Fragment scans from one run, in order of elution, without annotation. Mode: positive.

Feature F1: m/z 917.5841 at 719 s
strong (>30%): 551.2640 552.2686 639.2814 917.5839
medium (5-30%): 553.2723 607.2529 640.2857 830.5757 831.5730
weak (<5%): 579.2568 638.2774 641.2874

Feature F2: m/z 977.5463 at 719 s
strong (>30%): 631.2521 871.5152 872.5158 909.5566 910.5615
medium (5-30%): 537.2267 555.2294 581.2060 587.2747 593.2160 594.2167 632.2559 635.2233 636.2254 873.5232 901.5243 902.5247 911.5626 931.5377 932.5545
weak (<5%): 538.2215 595.2142 613.2319 874.5209

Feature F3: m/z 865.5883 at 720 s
strong (>30%): 404.1898 553.2462 585.2706 586.2746 587.2847 865.5943
medium (5-30%): 405.1927 523.2239 538.2164 539.2354 540.2296 554.2421 555.2594 556.2672 571.2581 572.2567 573.2617 583.2493 588.2866 589.2272 590.2309 591.2601 834.5656
weak (<5%): 682.4862

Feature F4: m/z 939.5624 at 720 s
strong (>30%): 573.2488 629.2357 661.2285 661.2609 662.2465 662.2668 939.5647
medium (5-30%): 557.2486 574.2520 585.2631 601.2363 630.2449 631.2493 663.2357 936.5974
weak (<5%): 355.0629 558.2592 570.2276 575.2368 575.2708 586.2637 602.2487 617.2806 628.2532 634.2690 664.2350 907.5547 935.6064 937.6193

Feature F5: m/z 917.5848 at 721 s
strong (>30%): 551.2637 552.2686 639.2816 917.5844
medium (5-30%): 553.2724 607.2547 638.2716 640.2855 830.5735 831.5767
weak (<5%): 641.2852

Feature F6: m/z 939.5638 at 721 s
strong (>30%): 573.2474 629.2364 661.2544 939.5649
medium (5-30%): 557.2542 558.2526 574.2509 585.2644 601.2385 630.2403 662.2637 663.2466
weak (<5%): 515.2382 567.2394 575.2563 591.2552 597.2104 603.2324 631.2221 664.2739

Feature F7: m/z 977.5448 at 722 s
strong (>30%): 593.2074 631.2540 871.5161 872.5195 909.5535 910.5536
medium (5-30%): 537.2264 555.2337 559.2059 581.2156 587.2562 594.2115 613.2374 632.2574 635.2230 839.4951 873.5292 901.5290 902.5412 911.5614 912.5653 931.5286 932.5374
weak (<5%): 556.2424 588.2612 592.2177 633.2672 636.2211 840.5057 918.5827

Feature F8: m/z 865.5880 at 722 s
strong (>30%): 404.1910 405.1942 555.2596 571.2552 585.2675 586.2775 587.2846 588.2869 865.5873
medium (5-30%): 406.1914 523.2314 539.2262 540.2296 553.2423 554.2494 556.2572 557.2079 557.2653 572.2590 583.2554 589.2269 589.2872 590.2328 591.4999 833.5525 863.4949
weak (<5%): 863.5764

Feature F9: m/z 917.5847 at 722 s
strong (>30%): 551.2643 552.2693 639.2819 917.5838
medium (5-30%): 553.2726 607.2552 638.2739 640.2853 830.5746 831.5756
weak (<5%): 579.2607 641.2875

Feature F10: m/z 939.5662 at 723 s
strong (>30%): 573.2467 629.2369 661.2625 939.5641
medium (5-30%): 557.2484 574.2484 601.2326 630.2388 662.2617 663.2700
weak (<5%): 501.2185 558.2600 575.2539 597.2233 631.2428 633.2743 663.2318

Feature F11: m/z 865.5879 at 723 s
strong (>30%): 404.1902 555.2592 571.2523 586.2751 587.2838 588.2913 865.5892
medium (5-30%): 405.1914 523.2341 539.2279 540.2338 553.2416 554.2489 556.2654 583.2465 585.2698 589.2296 589.2851 590.2275 591.5011 863.4976
weak (<5%): 355.0557 572.2497 609.2607 833.5593

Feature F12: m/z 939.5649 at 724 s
strong (>30%): 573.2463 629.2392 661.2629 662.2684 939.5669
medium (5-30%): 557.2513 574.2510 575.2542 585.2432 601.2385 630.2407 631.2449 663.2726
weak (<5%): 501.2206 558.2610 602.2430 633.2655

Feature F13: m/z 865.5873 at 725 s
strong (>30%): 404.1910 555.2584 586.2787 587.2833 588.2894 865.5872
medium (5-30%): 405.1943 523.2333 524.2468 539.2315 540.2330 556.2656 557.2629 571.2531 572.2590 583.2534 584.2557 585.2673 589.2316 590.2330 591.2355 591.4991 592.5015 609.2698 833.5636 863.4940
weak (<5%): 355.0612 863.6453

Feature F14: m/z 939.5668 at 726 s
strong (>30%): 573.2456 629.2370 661.2623 939.5671
medium (5-30%): 557.2532 574.2527 575.2541 630.2411 662.2673 663.2659
weak (<5%): 501.2221 585.2467 597.2103 601.2376 631.2447

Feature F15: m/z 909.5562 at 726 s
strong (>30%): 631.2521 839.4953 840.4982 909.5577
medium (5-30%): 537.2248 555.2357 581.2203 583.2487 587.2612 613.2426 629.2258 630.2314 632.2532 841.5037
weak (<5%): 633.2648 842.5004

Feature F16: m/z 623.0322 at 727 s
strong (>30%): 540.0035 623.0323
medium (5-30%): 290.9164 331.9438 393.9645 413.9707 415.9649 455.9810 457.9828 475.9916 477.9859 541.0076 558.0166 621.4143
weak (<5%): 289.9317 351.9509

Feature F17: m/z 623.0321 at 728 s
strong (>30%): 540.0037 623.0317
medium (5-30%): 331.9441 351.9519 393.9643 413.9691 415.9668 455.9844 475.9901 477.9849 541.0066 558.0150
weak (<5%): 289.9310 457.9790 621.4146

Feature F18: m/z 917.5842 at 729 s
strong (>30%): 551.2639 552.2687 639.2818 917.5840
medium (5-30%): 553.2727 607.2549 638.2736 640.2847 830.5752 831.5777
weak (<5%): 579.2587

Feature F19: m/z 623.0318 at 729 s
strong (>30%): 540.0037 623.0315
medium (5-30%): 331.9450 351.9514 393.9642 413.9708 415.9673 455.9829 475.9898 477.9852 541.0073 558.0154
weak (<5%): 289.9302 395.9594 457.9781

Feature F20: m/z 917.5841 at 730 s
strong (>30%): 551.2639 552.2689 639.2815 917.5839
medium (5-30%): 553.2723 607.2546 640.2857 830.5739 831.5793
weak (<5%): 579.2590 638.2733 641.2874

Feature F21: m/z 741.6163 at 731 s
strong (>30%): 380.3086 741.6159
medium (5-30%): 116.0455 381.3111 439.3843
weak (<5%): 265.2384 440.3882

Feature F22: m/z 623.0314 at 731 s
strong (>30%): 540.0050 623.0319
medium (5-30%): 289.9308 331.9447 351.9511 393.9632 413.9696 415.9682 455.9825 475.9872 477.9850 541.0028 558.0157 621.4138
weak (<5%): 290.9161 457.9814

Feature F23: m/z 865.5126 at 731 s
strong (>30%): 863.4949 865.5125
medium (5-30%): 583.2503 637.4789 861.4837 862.4835
weak (<5%): 404.1899 555.2604 584.2555 585.2643 586.2708 587.2852 589.2263 590.2392 605.2327 607.2493 609.2687 638.4844 639.4920 797.4851

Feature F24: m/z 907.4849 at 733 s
strong (>30%): 839.4969 840.4985
medium (5-30%): 226.9365 362.9178 430.9091 583.2535 837.4773 841.5040
weak (<5%): 838.4828 842.5035 907.4786

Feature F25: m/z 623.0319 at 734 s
strong (>30%): 540.0038 623.0312
medium (5-30%): 331.9447 351.9526 393.9650 413.9704 415.9667 455.9819 457.9798 475.9901 477.9850 541.0064 558.0137
weak (<5%): 289.9313

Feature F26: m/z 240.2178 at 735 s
strong (>30%): 198.2032
medium (5-30%): 69.0377 83.0575 95.0581 100.0839 126.1031 199.2082 200.1010 240.2167
weak (<5%): 81.0396 84.0607 90.9180 184.0724 196.0676

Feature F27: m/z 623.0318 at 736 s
strong (>30%): 477.9852 540.0039 623.0315
medium (5-30%): 289.9330 331.9442 393.9638 413.9718 415.9664 455.9824 457.9801 475.9899 541.0071 558.0155
weak (<5%): 351.9507 353.9485 559.0199

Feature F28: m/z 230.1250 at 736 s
strong (>30%): 107.0345 118.9421 124.0630 148.0648 230.1243
medium (5-30%): 116.9270 119.9501 120.9416 128.9385 134.9389 149.0609 150.9365 172.0668 189.0941
weak (<5%): 100.9301 117.9334 129.9461 130.9398 173.0669

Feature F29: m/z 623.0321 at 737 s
strong (>30%): 540.0042 623.0317
medium (5-30%): 331.9444 351.9517 393.9648 413.9717 415.9666 455.9830 475.9914 477.9853 541.0069 558.0153
weak (<5%): 289.9312 353.9458 457.9796

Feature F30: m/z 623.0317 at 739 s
strong (>30%): 477.9853 540.0038 623.0318
medium (5-30%): 289.9310 331.9442 351.9530 393.9637 413.9709 415.9665 455.9827 475.9900 541.0057 558.0143
weak (<5%): 269.9237 287.9357 353.9475 457.9807

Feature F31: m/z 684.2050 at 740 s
strong (>30%): 225.0272 239.0803 341.0086 355.0602 359.0198 360.0216 429.0826
medium (5-30%): 73.0169 147.0441 149.0228 167.0349 207.0176 221.0681 223.0488 226.0269 240.0825 266.9887 281.0395 284.9980 295.0923 299.0507 300.0516 342.0099 343.0036 356.0618 357.0590 361.0175 400.9756 418.9920 430.0850 431.0819
weak (<5%): 150.0246 222.0686 489.0542 684.2018

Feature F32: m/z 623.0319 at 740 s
strong (>30%): 540.0040 623.0320
medium (5-30%): 289.9320 331.9442 351.9509 393.9635 413.9703 415.9660 455.9836 475.9900 477.9861 541.0072 558.0156
weak (<5%): 269.9236 290.9167 333.9408 457.9807 478.9832 559.0184

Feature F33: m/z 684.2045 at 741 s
strong (>30%): 221.0677 225.0266 239.0803 355.0616 359.0199 360.0211 429.0820
medium (5-30%): 73.0164 91.0283 147.0437 149.0230 167.0352 207.0164 214.9009 222.0686 223.0495 226.0255 240.0830 266.9876 281.0377 284.9985 299.0503 341.0090 342.0087 343.0084 356.0630 357.0604 361.0188 362.0194 400.9814 418.9881 419.9901 430.0825 431.0795
weak (<5%): 227.0249 295.0905

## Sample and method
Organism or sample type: Rivulariaceae (cyanobacteria)
Instrument: maXis
Study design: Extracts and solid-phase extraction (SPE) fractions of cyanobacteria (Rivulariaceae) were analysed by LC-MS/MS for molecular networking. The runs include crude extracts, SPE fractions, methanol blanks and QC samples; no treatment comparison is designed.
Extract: crude extract
Method: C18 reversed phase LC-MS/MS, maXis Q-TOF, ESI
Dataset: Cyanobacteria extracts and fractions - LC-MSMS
